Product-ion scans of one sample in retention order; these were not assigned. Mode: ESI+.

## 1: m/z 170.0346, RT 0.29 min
```text
124.0927	0.02
152.0247	0.18
170.0346	1.00
```

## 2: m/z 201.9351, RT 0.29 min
```text
83.0200	0.06
85.0292	1.00
111.0433	0.05
116.0713	0.04
140.9977	0.05
142.0399	0.06
144.1060	0.11
144.9319	0.07
145.0493	0.25
201.9356	0.43
```

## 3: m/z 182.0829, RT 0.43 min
```text
97.9688	0.22
119.0490	0.13
123.0466	0.30
125.0003	0.17
136.0758	0.80
141.9589	0.21
147.0440	0.23
159.9697	0.48
165.0570	1.00
182.0821	0.72
```

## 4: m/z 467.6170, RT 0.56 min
```text
148.0682	0.34
177.0358	0.34
194.0447	0.46
212.0586	0.67
231.0442	0.28
257.0822	0.38
276.0743	0.32
286.0650	0.38
304.0729	0.31
322.0773	1.00
```

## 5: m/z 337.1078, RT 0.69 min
```text
150.1227	0.41
152.0445	0.86
189.0164	1.00
214.0677	0.55
248.9237	0.45
258.9788	0.50
265.9098	0.52
268.8997	0.61
271.9837	0.68
335.1156	0.45
```

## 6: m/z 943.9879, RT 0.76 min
```text
137.0486	0.19
291.0777	0.18
306.0909	0.18
339.9493	0.12
683.9697	0.12
755.7826	0.11
784.4279	0.18
809.5438	0.11
900.0971	0.13
943.9975	1.00
```

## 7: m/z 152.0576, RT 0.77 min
```text
96.9990	0.15
100.9926	0.12
110.9742	0.11
123.0825	0.14
128.0269	0.14
128.9861	0.13
131.9995	0.12
135.0309	0.21
136.0374	0.23
152.0548	1.00
```

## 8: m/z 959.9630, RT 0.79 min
```text
304.9849	0.07
307.0456	0.07
339.1402	0.11
408.8652	0.07
472.4757	0.07
724.9022	0.09
738.8856	0.07
864.8774	0.08
922.0502	0.07
959.9648	1.00
```

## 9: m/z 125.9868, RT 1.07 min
```text
84.9601	1.00
102.9899	0.06
110.0166	0.06
110.9771	0.05
120.9891	0.07
124.0339	0.08
```

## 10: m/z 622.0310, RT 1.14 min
```text
136.0627	0.03
227.9268	0.03
247.9312	0.03
395.9688	0.03
458.0105	0.02
476.0014	0.03
540.0042	0.10
541.0214	0.03
558.0123	0.06
622.0292	1.00
```

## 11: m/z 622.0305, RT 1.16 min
```text
287.9428	0.05
290.9292	0.03
309.9475	0.05
311.9474	0.04
393.9596	0.04
413.9780	0.11
455.9947	0.04
475.9964	0.04
540.0081	0.11
622.0259	1.00
```

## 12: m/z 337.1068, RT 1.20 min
```text
172.9514	0.18
186.0744	0.10
216.9417	0.10
239.0469	0.11
280.9481	0.09
303.1816	0.09
316.8961	0.16
318.0034	0.10
334.7637	0.13
337.1104	1.00
```

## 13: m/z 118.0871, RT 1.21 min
```text
105.5181	0.12
118.0879	1.00
```

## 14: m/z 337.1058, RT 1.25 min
```text
143.0819	0.05
148.0661	0.10
228.9618	0.05
241.1620	0.09
264.0280	0.05
265.0647	0.05
284.9600	0.08
330.9840	0.08
335.0551	0.08
337.1039	1.00
```

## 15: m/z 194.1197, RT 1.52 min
```text
119.9473	0.05
128.9847	0.06
135.0443	0.30
149.0160	0.07
150.0536	0.12
159.0396	0.08
170.0158	0.04
171.1886	0.08
190.0498	0.05
194.1216	1.00
```

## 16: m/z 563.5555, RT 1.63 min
```text
87.0588	0.23
136.0621	1.00
145.0321	0.24
148.0589	0.25
155.0817	0.23
159.0785	0.23
279.0653	0.23
314.0398	0.28
561.2993	0.67
563.5604	0.51
```

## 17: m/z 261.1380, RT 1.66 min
```text
76.0420	0.07
86.0966	0.25
130.0503	0.09
131.0645	0.06
132.1026	0.34
152.1060	0.06
197.0322	0.05
197.1331	0.07
198.1164	0.16
261.1390	1.00
```

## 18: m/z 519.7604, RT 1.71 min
```text
84.0448	0.31
130.0508	0.31
148.0606	0.61
157.1348	1.00
185.1301	0.72
314.1766	0.90
454.2666	0.35
460.2009	0.30
482.2590	0.93
519.7609	0.37
```

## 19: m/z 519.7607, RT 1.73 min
```text
86.0918	0.45
102.0547	0.49
157.1343	0.72
185.1327	0.95
298.1433	0.39
314.1697	1.00
409.7139	0.47
437.2325	0.38
482.2684	0.92
519.7600	0.74
```

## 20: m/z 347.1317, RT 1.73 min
```text
126.0941	0.58
129.1022	0.91
130.0504	1.00
200.1409	0.62
218.1098	0.75
232.0942	0.70
292.0873	0.60
322.0312	0.79
330.1230	0.75
345.1683	0.89
```

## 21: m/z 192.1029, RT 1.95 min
```text
114.0609	0.11
129.0684	0.10
135.0396	0.12
137.0111	0.11
151.0665	0.09
159.0029	0.13
170.9691	0.10
175.0395	0.17
183.0194	0.09
192.1037	1.00
```

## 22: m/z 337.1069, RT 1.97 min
```text
163.0746	0.08
206.1694	0.11
237.0317	0.08
239.1537	0.08
291.0089	0.09
305.9966	0.09
308.1333	0.11
312.0106	0.10
323.7852	0.10
337.1069	1.00
```

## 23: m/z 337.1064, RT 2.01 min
```text
76.0202	0.11
132.0838	0.12
150.0934	0.14
162.0201	0.10
205.1205	0.11
314.1065	0.16
316.9191	0.16
335.1527	0.09
335.2303	0.11
337.1043	1.00
```

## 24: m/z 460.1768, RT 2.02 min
```text
153.0961	0.14
177.0333	0.39
179.0487	0.14
228.1064	0.15
229.1148	0.09
317.1528	0.09
331.1299	0.15
332.1358	0.08
385.1465	0.23
460.1779	1.00
```

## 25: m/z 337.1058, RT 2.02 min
```text
86.0983	0.21
97.0634	0.17
191.0717	0.12
239.0183	0.12
273.0988	0.13
283.0907	0.14
292.1335	0.12
312.2679	0.12
327.1582	0.12
337.1060	1.00
```

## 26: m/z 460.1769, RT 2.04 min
```text
165.1372	0.12
177.0332	0.41
179.0491	0.19
231.0414	0.14
245.0580	0.14
308.0894	0.21
455.9980	0.12
456.0492	0.13
458.1975	0.10
460.1728	1.00
```

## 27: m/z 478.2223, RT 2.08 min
```text
153.1337	0.26
154.1387	0.18
177.0357	0.27
179.0498	0.16
185.1040	0.16
331.1397	0.23
331.1682	0.30
349.1807	0.37
386.9491	0.16
478.2245	1.00
```

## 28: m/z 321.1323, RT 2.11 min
```text
126.0199	0.05
131.0158	0.07
158.1258	0.08
190.0545	0.05
202.0422	0.05
260.0085	0.09
283.0153	0.06
293.0636	0.07
319.1668	0.12
321.1330	1.00
```

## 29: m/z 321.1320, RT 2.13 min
```text
135.1196	1.00
136.0625	0.82
137.0814	0.76
206.0273	0.76
223.0145	0.79
228.9801	0.87
235.0090	0.71
243.1596	0.68
249.1684	0.71
283.1239	0.68
```

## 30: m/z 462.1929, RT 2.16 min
```text
130.0509	0.13
131.0474	0.06
162.0220	0.10
177.0344	0.29
230.1230	0.16
289.0499	0.05
306.0757	0.08
333.1483	0.18
387.1562	0.06
462.1932	1.00
```

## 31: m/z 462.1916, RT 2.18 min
```text
130.0510	0.14
162.0234	0.12
177.0363	0.38
178.0322	0.09
179.0518	0.15
231.0450	0.14
306.0867	0.10
333.1531	0.20
387.1552	0.10
462.1924	1.00
```

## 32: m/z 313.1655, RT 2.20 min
```text
85.0989	0.10
149.0250	0.11
149.0641	0.30
182.0732	0.11
185.0433	0.18
187.0735	0.17
210.1024	0.14
216.0060	0.11
311.0779	0.11
313.1646	1.00
```

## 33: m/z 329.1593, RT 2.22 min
```text
95.0858	0.10
149.0589	0.24
158.9997	0.09
195.1056	0.11
236.0403	0.11
240.1425	0.11
277.1245	0.11
281.7751	0.10
313.1677	0.15
329.1587	1.00
```

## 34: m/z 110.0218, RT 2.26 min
```text
87.0054	1.00
95.0131	0.09
96.0076	0.38
97.0105	0.08
98.0175	0.25
110.0234	0.09
```

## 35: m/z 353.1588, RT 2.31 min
```text
98.0245	0.07
139.0748	0.08
188.9205	0.09
197.0389	0.08
292.1533	0.12
305.9586	0.07
309.1028	0.09
309.9266	0.07
351.2136	0.11
353.1588	1.00
```

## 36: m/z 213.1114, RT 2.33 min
```text
79.0559	0.16
121.0280	0.10
132.8955	0.12
135.1211	0.14
137.0134	0.13
161.0335	0.16
195.1371	0.11
202.0546	0.15
203.9885	0.14
213.1085	1.00
```

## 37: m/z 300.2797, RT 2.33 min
```text
86.0605	0.10
128.0547	0.09
140.1471	0.17
149.0135	0.09
167.0998	0.10
190.0435	0.10
206.9783	0.08
260.9627	0.08
272.0273	0.09
300.2817	1.00
```

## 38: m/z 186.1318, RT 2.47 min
```text
95.0185	0.12
112.0367	0.13
127.0979	0.15
134.0206	0.15
139.0751	0.13
140.0590	0.13
144.0001	0.21
146.9971	0.12
163.1165	1.00
186.1347	0.32
```

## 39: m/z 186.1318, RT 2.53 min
```text
77.0065	0.11
84.9571	0.10
113.9657	0.13
163.0042	0.14
163.0950	0.23
163.1182	1.00
164.0712	0.14
164.1202	0.14
181.1223	0.41
186.1340	0.56
```

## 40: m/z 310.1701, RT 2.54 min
```text
120.0131	0.02
138.0221	0.78
198.0450	0.78
199.0471	0.06
209.9013	0.02
242.2291	0.02
251.1189	0.03
265.9981	0.02
308.1548	0.03
310.1700	1.00
```

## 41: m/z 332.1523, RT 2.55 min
```text
141.0575	0.11
149.0613	0.63
160.0060	0.45
192.9977	0.14
193.0327	0.11
202.0217	0.11
220.0250	0.14
310.0757	0.10
329.0015	0.10
332.1512	1.00
```

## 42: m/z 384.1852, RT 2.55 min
```text
125.9691	0.09
161.0196	0.08
177.1257	0.19
233.1926	0.49
234.1934	0.09
287.1140	0.08
335.3965	0.09
342.1696	0.21
368.1578	0.08
384.1872	1.00
```

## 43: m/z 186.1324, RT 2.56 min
```text
97.9900	0.10
117.0763	0.10
128.0970	0.08
140.0022	0.08
146.1063	0.08
154.9765	0.13
163.1166	1.00
164.1198	0.13
181.1300	0.34
186.1327	0.60
```

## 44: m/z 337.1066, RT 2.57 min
```text
100.9890	0.05
191.9610	0.06
235.0289	0.07
247.0490	0.06
247.0957	0.06
291.2861	0.06
297.0325	0.06
297.1445	0.05
312.0300	0.06
337.1074	1.00
```

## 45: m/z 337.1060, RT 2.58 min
```text
91.0540	0.07
152.0567	0.11
203.9239	0.15
210.9747	0.08
247.0407	0.10
278.0066	0.07
308.1511	0.09
308.8902	0.10
331.1805	0.10
337.1032	1.00
```

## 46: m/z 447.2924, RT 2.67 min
```text
97.0314	0.10
166.0147	0.14
171.1053	0.10
288.0215	0.10
324.9662	0.11
355.1515	0.10
411.2562	0.10
444.7178	0.15
445.2283	0.14
447.2946	1.00
```

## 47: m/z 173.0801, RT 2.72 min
```text
122.0238	0.09
128.0181	0.15
131.0885	0.12
131.9266	0.10
146.9677	0.09
150.0161	0.68
168.0217	0.12
169.9547	0.10
170.0455	0.13
173.0807	1.00
```

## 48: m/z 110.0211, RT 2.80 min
```text
87.0043	1.00
90.9486	0.17
96.0109	0.41
99.0172	0.50
99.9479	0.15
100.9895	0.21
106.0145	0.23
110.0244	0.20
```

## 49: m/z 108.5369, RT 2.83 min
```text
84.9591	0.06
87.0040	0.22
97.5133	0.13
98.5134	1.00
100.4135	0.04
```

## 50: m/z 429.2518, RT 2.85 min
```text
119.0866	0.11
153.0570	0.13
191.1102	0.11
209.1185	0.81
210.1242	0.14
237.1132	1.00
238.1160	0.10
293.1801	0.37
355.1798	0.12
411.2399	0.60
```

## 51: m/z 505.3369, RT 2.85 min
```text
151.1096	0.05
184.0762	0.16
187.1263	0.06
265.1774	0.06
291.1163	0.05
438.8145	0.05
441.1992	0.06
477.5223	0.07
503.0587	0.07
505.3377	1.00
```

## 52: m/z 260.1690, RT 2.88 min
```text
81.0710	0.10
83.0862	0.12
95.0886	0.08
156.1771	0.09
184.9951	0.10
226.0436	0.06
228.9915	0.07
243.1445	0.10
247.1540	0.07
260.1704	1.00
```

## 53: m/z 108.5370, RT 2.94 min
```text
87.0055	1.00
96.0106	0.31
98.0126	0.35
```

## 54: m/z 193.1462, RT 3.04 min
```text
82.0641	0.40
83.0728	1.00
120.0616	0.14
125.0491	0.11
128.0236	0.13
131.0038	0.17
142.0783	0.13
157.0811	0.17
165.0737	0.33
167.0393	0.12
```

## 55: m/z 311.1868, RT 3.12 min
```text
103.0350	0.17
209.1230	0.74
237.1122	1.00
238.1149	0.30
255.1206	0.79
256.1303	0.26
293.1816	0.68
294.1729	0.17
309.1382	0.33
311.1907	0.86
```

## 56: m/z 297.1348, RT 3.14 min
```text
85.0671	0.14
95.0002	0.12
96.0925	0.10
133.0638	1.00
134.0700	0.19
147.1216	0.10
220.0490	0.12
243.0033	0.12
274.0667	0.14
284.0339	0.12
```

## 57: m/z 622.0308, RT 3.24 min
```text
243.9415	0.05
245.9332	0.05
289.0001	0.04
331.9555	0.04
335.0610	0.04
393.9757	0.04
395.9713	0.05
457.0063	0.04
540.0112	0.05
622.0309	1.00
```

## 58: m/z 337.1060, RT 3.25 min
```text
93.0560	0.13
174.9980	0.10
226.8745	0.11
239.0179	0.11
245.1930	0.12
247.0870	0.10
291.1277	0.11
319.2309	0.11
335.2184	0.22
337.1065	1.00
```

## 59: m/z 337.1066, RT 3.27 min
```text
86.1030	0.07
161.9582	0.08
243.0999	0.09
251.1006	0.08
256.9931	0.07
273.9859	0.08
275.1843	0.10
279.1549	0.08
335.2132	0.18
337.1053	1.00
```

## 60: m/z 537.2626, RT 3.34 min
```text
119.0860	1.00
120.0882	0.11
123.0564	0.96
124.0591	0.06
133.0658	0.06
135.0811	0.24
281.1405	0.13
415.2135	0.56
416.2131	0.17
537.2615	0.07
```

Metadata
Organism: Mus musculus
Instrument: Bruker impact HD (Q-TOF)
Preparation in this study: Untargeted LC-MS/MS on a Bruker impact HD Q-TOF of extracts from maternal and fetal tissues, serum, urine, feces and cecal content.
Sample: material: fetal brain; time: embryonic day 17.5
Title: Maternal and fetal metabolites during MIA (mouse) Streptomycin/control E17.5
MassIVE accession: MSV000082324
